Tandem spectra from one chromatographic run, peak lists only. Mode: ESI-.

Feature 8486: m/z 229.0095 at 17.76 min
strong (>30%): 229.0094

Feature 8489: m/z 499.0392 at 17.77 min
strong (>30%): 453.0350 217.2208
medium (5-30%): 213.0143 60.0886

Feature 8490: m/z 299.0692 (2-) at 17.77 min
strong (>30%): 257.0221 278.9853 299.0682
medium (5-30%): 217.2186 217.1968 175.1132 243.1119 60.7213 213.0150 119.9196 314.9077 58.8688 59.0126 154.9941 56.9137

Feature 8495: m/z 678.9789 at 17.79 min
strong (>30%): 166.9917
medium (5-30%): 314.9847 678.9744 61.0176 72.0883 601.9346
weak (<5%): 152.8976

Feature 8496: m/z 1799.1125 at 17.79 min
strong (>30%): 214.9374 1799.0972
medium (5-30%): 547.8051 361.1516

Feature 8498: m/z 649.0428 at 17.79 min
strong (>30%): 649.0433
medium (5-30%): 61.0071 435.0225 61.0039 637.9392 319.7930

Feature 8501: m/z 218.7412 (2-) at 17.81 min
strong (>30%): 198.9818 199.0000 170.9873 178.9925 61.0088 51.4002 232.9860
medium (5-30%): 101.8459 104.2886 159.1367 51.2455 54.9154

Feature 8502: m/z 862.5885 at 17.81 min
strong (>30%): 213.0135 61.0060 203.8902 154.1488 306.6841 539.7558 486.6766 299.0869

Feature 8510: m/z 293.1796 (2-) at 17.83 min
strong (>30%): 293.1793 96.9590
weak (<5%): 193.1588 229.0287 252.9892 61.0092 272.9958 92.9945 242.9871 249.1871 136.0887 116.8275 124.7740 288.4699 133.9401 139.1252 120.4339 50.5338

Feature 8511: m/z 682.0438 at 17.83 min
strong (>30%): 453.0359 61.0051 302.1927 213.0139 143.0116 354.4262 640.4288 135.1186

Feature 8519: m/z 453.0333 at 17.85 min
strong (>30%): 453.0339 213.0141
medium (5-30%): 112.9846 143.0108

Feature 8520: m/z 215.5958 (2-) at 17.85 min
strong (>30%): 125.8723 194.9871 217.4414 166.9920 128.9951 60.7096 157.8622
medium (5-30%): 195.0062 61.7444 217.4624 71.7225 199.4789 78.3777 83.8138

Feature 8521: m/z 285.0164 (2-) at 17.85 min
strong (>30%): 257.0215
medium (5-30%): 264.9909 217.4287 216.9885 213.0158 60.7088 177.7651 205.1512 252.8664 75.1058 80.9606 102.8049 75.9534

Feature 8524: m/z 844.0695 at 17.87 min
strong (>30%): 61.0162 640.1619 402.1817 331.8935 358.2138

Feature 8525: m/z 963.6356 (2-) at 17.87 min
strong (>30%): 227.2000 210.0162 1395.5264 433.6688 244.4675 211.6468 284.5178 162.9746 142.4732 262.9611

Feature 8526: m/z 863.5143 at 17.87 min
strong (>30%): 213.0139 61.0052 677.0829 487.3746 441.2116 71.9159 485.1644

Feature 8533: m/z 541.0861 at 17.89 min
strong (>30%): 497.0952 213.0140
medium (5-30%): 215.0744 215.1026 195.0234 60.9236 179.1373 231.0239 226.9894

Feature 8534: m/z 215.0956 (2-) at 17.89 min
strong (>30%): 194.9868 217.0422 166.9915 125.8720 195.0058
medium (5-30%): 128.9950 60.7305 157.8617 144.7165 65.3839 114.1482 125.7672 63.2826 102.9966 63.2864

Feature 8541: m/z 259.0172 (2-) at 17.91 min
strong (>30%): 259.0177
medium (5-30%): 213.0139 143.0108 192.9897
weak (<5%): 239.0134 218.9873 61.0078 211.0172 189.0156 200.0845 199.0034 63.0832 85.0786 123.1337 113.5226 161.3366 110.6256 51.0063

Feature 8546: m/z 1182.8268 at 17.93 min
strong (>30%): 1182.8230 987.7049 179.1481 197.1309
medium (5-30%): 125.1461

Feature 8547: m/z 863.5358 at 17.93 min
strong (>30%): 61.0073 213.0155 490.7010 728.0873 412.4958

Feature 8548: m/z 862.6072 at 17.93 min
strong (>30%): 302.2372 213.0155 61.0057 373.2436 764.4114 101.0097

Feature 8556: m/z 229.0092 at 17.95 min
strong (>30%): 229.0092

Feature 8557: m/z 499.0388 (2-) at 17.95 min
strong (>30%): 215.2898 453.0346 60.8848 213.0140
medium (5-30%): 302.2350 405.7329 174.2375 55.3989

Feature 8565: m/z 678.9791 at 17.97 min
strong (>30%): 166.9917
medium (5-30%): 678.9787 61.0053 314.9872 302.1820

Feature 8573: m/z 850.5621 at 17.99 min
strong (>30%): 61.0090 407.1900 528.2278 187.2332

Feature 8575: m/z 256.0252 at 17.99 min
strong (>30%): 256.0249 219.8456 213.0147
medium (5-30%): 67.0442

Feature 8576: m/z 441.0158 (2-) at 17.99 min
strong (>30%): 441.0170
medium (5-30%): 217.3388 60.7150 65.7138 151.4492

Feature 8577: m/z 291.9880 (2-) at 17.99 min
strong (>30%): 228.0253 291.9877
medium (5-30%): 217.3251
weak (<5%): 119.2888 109.0080 236.6445 279.6561 54.8026 92.9022 277.3435 123.0207 146.3825 58.8852

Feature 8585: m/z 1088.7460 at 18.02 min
strong (>30%): 197.1285 143.1180 155.0817 186.1239 1088.7424 183.1156 256.2029 257.1617 99.8582 994.7070 289.8054 245.0896
medium (5-30%): 128.9339 209.0167

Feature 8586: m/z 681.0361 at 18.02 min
strong (>30%): 302.2420 61.0160 281.2680 378.7615 578.9912 213.0154

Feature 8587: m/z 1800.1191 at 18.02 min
strong (>30%): 218.8597 218.8389 342.7097 216.3218 942.0734 126.3787 517.1570 206.6198

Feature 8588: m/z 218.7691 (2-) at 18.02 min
strong (>30%): 198.9815 198.9998 170.9866 178.9933 132.9894
medium (5-30%): 154.9923 66.6319 73.6129

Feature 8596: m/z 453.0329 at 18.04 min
strong (>30%): 453.0332 213.0138
medium (5-30%): 143.0104 112.8981 423.0614 112.9836 100.9109 95.0468

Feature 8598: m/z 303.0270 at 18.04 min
strong (>30%): 257.0214
medium (5-30%): 61.0085 216.9877 282.9775

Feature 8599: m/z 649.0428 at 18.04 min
strong (>30%): 649.0445 218.9278
medium (5-30%): 435.0287 547.1208 423.4203 60.9772

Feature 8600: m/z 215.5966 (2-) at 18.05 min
strong (>30%): 125.8722 194.9867 157.8617 166.9914 218.9301
medium (5-30%): 60.6565 195.0055 163.2707 121.5991 179.0569 50.3089 185.7207

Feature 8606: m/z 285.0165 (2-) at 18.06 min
strong (>30%): 257.0220
medium (5-30%): 264.9911 302.1845 61.0078 244.9846 217.4238 217.4619 129.7392 120.2849 69.3102 51.6294 91.9545 87.6713 83.2629 100.2770 100.2524 94.5473 85.9524

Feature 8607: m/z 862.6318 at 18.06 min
strong (>30%): 213.0139 61.0043 703.6149 113.8661 67.0707

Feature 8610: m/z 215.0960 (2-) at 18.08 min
strong (>30%): 194.9869 166.9917 125.8725 218.9274 157.8625 195.0059
medium (5-30%): 128.9945 60.6577 134.6347 60.6537 84.1476 112.7172 185.7365 70.7460 103.5600 217.2396 84.3470

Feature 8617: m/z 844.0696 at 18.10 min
strong (>30%): 61.0069 61.0039 195.9898 119.1257

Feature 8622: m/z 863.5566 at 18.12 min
strong (>30%): 213.0144 61.0070 302.1937 259.0439 725.2888 160.9590
medium (5-30%): 79.0533

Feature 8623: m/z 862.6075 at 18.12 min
strong (>30%): 302.2388 61.0040 61.0069 646.8603 213.0137 301.1517

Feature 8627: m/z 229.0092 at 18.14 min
strong (>30%): 229.0091

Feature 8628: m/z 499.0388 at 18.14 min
strong (>30%): 453.0329
medium (5-30%): 197.8227 302.2300 490.0593 289.1441

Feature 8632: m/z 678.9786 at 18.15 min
strong (>30%): 166.9915
medium (5-30%): 61.0063 214.8262 314.9861

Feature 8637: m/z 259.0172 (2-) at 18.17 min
strong (>30%): 259.0173
medium (5-30%): 213.0138 143.0103 239.0135
weak (<5%): 217.9051 211.0166 192.9888 163.0169 60.6886 55.0646 61.4519 218.9875 85.0464 62.2441 67.0968 112.7236

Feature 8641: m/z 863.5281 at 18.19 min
strong (>30%): 213.0141 457.4708 186.0589 697.2719 73.9224

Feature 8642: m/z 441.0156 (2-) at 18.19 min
strong (>30%): 441.0156 215.6740
medium (5-30%): 60.8337 302.1996 79.5571 116.1288 166.2148 50.0516 89.2958 94.1577

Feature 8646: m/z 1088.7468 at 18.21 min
strong (>30%): 197.1298 186.1241 143.1179 155.0816 1088.7484 256.2040 144.1033 504.2765
medium (5-30%): 97.8612 81.9719 125.0242

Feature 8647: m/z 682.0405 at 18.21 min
strong (>30%): 217.0383 453.0342 682.0358 213.0133 414.8349
medium (5-30%): 349.8699 363.7316 217.0602 282.0841 562.8967 91.8775 270.2987 99.9586 304.1770

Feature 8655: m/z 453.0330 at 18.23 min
strong (>30%): 453.0336 213.0140 143.0107
medium (5-30%): 263.1549

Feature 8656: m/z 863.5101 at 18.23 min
strong (>30%): 218.9439 213.0138 648.6757 218.9244 343.2916 246.8419 86.1136

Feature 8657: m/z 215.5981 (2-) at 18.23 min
strong (>30%): 125.8723 157.8621 194.9876
medium (5-30%): 61.0081 197.1165 166.9921 56.6359 61.0047 64.6038 112.6414 203.8996 108.2538 170.6893 82.4562 88.2611 54.8184 55.5145

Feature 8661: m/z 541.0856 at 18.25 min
strong (>30%): 497.0963 213.0134 215.0908
medium (5-30%): 215.0647 60.9214 302.2331 195.0213 215.1140 217.0344 301.1237

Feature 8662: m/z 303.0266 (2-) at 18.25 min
strong (>30%): 257.0210
medium (5-30%): 216.9897 61.0071 282.9801 61.0103 198.3303 217.1753 162.4505 173.1529 66.1570 110.8303 275.6897 51.7183

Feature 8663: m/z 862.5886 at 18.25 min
strong (>30%): 213.0139 512.2068 261.7647

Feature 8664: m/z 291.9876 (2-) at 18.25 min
strong (>30%): 228.0249 291.9873
medium (5-30%): 217.3116 217.3355 60.7135
weak (<5%): 103.6895 221.1239 136.7869 61.3098 77.9644 52.8752

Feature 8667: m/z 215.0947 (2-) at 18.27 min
strong (>30%): 125.8721 194.9867 218.9331 218.9557 60.6550 166.9917 157.8628
medium (5-30%): 84.4379 186.8975 176.3449 80.5993 156.3290 142.5654

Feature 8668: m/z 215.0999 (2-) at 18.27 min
strong (>30%): 125.8724 194.9873 61.0067 122.8934 166.9920
medium (5-30%): 157.8633 195.0056 186.8962 128.9946

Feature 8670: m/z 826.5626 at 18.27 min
strong (>30%): 61.0077 74.9660 274.2317 68.0396

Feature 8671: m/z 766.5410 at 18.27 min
strong (>30%): 61.0045 590.9190 413.0604 86.0738 140.9233 203.2614 107.9694

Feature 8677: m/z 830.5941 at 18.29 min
strong (>30%): 61.0048 484.0912 578.7985 59.9854 224.8211

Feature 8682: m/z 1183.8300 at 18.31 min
strong (>30%): 302.1915 296.7522 197.1295 377.2091 98.9997 99.0075

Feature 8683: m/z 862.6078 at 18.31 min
strong (>30%): 213.0131 61.0055 853.4789 128.0692

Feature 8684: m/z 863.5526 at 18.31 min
strong (>30%): 213.0144 61.0108 302.2383 706.3160 817.1274 296.8730 245.1712

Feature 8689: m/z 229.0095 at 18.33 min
strong (>30%): 229.0094

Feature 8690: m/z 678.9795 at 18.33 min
strong (>30%): 166.9915
medium (5-30%): 60.8853 314.9896 372.7519

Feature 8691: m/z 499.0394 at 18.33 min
strong (>30%): 453.0307 218.8572
medium (5-30%): 218.8347 195.2379 202.2202 213.0115

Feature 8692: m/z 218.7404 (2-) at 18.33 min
strong (>30%): 198.9814 60.7092 190.9902 170.9859 154.9922 132.9894 96.5828 212.5653 129.1893 187.1340 236.4923
medium (5-30%): 117.6950 177.0187 211.3919 116.3359

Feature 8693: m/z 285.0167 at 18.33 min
strong (>30%): 257.0216
medium (5-30%): 264.9893 146.0947 244.9847 216.9879 244.0416 70.9655

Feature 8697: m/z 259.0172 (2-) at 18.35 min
strong (>30%): 259.0172
medium (5-30%): 213.0140 143.0105 239.0129
weak (<5%): 217.9759 189.0153 211.0159 192.9900 257.0049 163.0177 60.6863 148.7362 154.9926 214.0177 214.0634 117.0795 114.5436 212.9932

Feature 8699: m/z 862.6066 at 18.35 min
strong (>30%): 218.8469 60.6572 69.5259 91.4666
medium (5-30%): 94.5228

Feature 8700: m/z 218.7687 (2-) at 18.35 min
strong (>30%): 214.9457 198.9820
medium (5-30%): 199.0001 170.9866 60.9605 60.9636 173.3354 54.2045 132.9903 62.8627 106.1199 86.0107

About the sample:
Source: Mus musculus
Instrument: Thermo Q Exactive HF-X Orbitrap
Genotype: wild type
Material: liver
Extract: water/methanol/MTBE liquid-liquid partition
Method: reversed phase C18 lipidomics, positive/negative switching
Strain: C57BL/6J
This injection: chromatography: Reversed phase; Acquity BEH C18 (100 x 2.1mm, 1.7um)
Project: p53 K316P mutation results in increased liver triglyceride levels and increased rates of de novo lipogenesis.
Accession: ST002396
